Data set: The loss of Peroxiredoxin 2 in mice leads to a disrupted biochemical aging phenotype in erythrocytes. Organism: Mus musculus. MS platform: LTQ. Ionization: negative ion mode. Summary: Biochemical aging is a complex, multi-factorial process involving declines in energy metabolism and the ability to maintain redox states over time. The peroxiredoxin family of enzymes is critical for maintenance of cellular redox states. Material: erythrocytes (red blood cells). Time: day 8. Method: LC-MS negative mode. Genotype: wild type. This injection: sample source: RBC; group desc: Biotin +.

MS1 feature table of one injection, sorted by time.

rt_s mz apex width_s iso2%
41 223.0 7.6e3 6 -
41 175.1 6.9e3 5 -
41 775.5 6.7e3 3 -
41 602.0 1.3e4 4 -
41 700.9 1.3e4 2 -
41 797.9 1.2e4 3 -
41 692.2 1.2e4 5 -
41 757.5 1.2e4 5 -
41 703.4 1.2e4 3 -
41 789.1 1.1e4 2 -
41 778.0 1.1e4 3 -
41 696.3 1.1e4 2 -
41 816.5 1.0e4 3 -
41 531.0 1.0e4 2 -
41 544.9 1.0e4 2 -
41 256.5 9.7e3 6 -
41 782.2 9.5e3 3 -
41 457.9 9.3e3 6 -
41 727.3 9.1e3 5 -
41 761.9 9.1e3 4 -
41 199.1 8.8e3 7 -
41 818.6 8.7e3 2 -
41 116.1 8.6e3 5 -
42 697.2 1.3e4 4 -
42 563.9 1.2e4 3 -
42 822.0 1.2e4 2 -
42 698.3 1.1e4 3 -
42 552.1 1.1e4 3 -
42 856.2 1.1e4 3 -
42 846.9 1.1e4 3 -
42 838.6 1.1e4 5 -
42 606.9 1.0e4 3 -
42 826.5 1.0e4 4 -
42 759.6 1.0e4 4 -
42 624.8 9.9e3 7 -
42 291.0 9.8e3 4 -
42 766.9 9.7e3 4 -
42 333.9 9.3e3 3 -
42 711.5 9.2e3 3 -
42 584.8 1.3e4 3 -
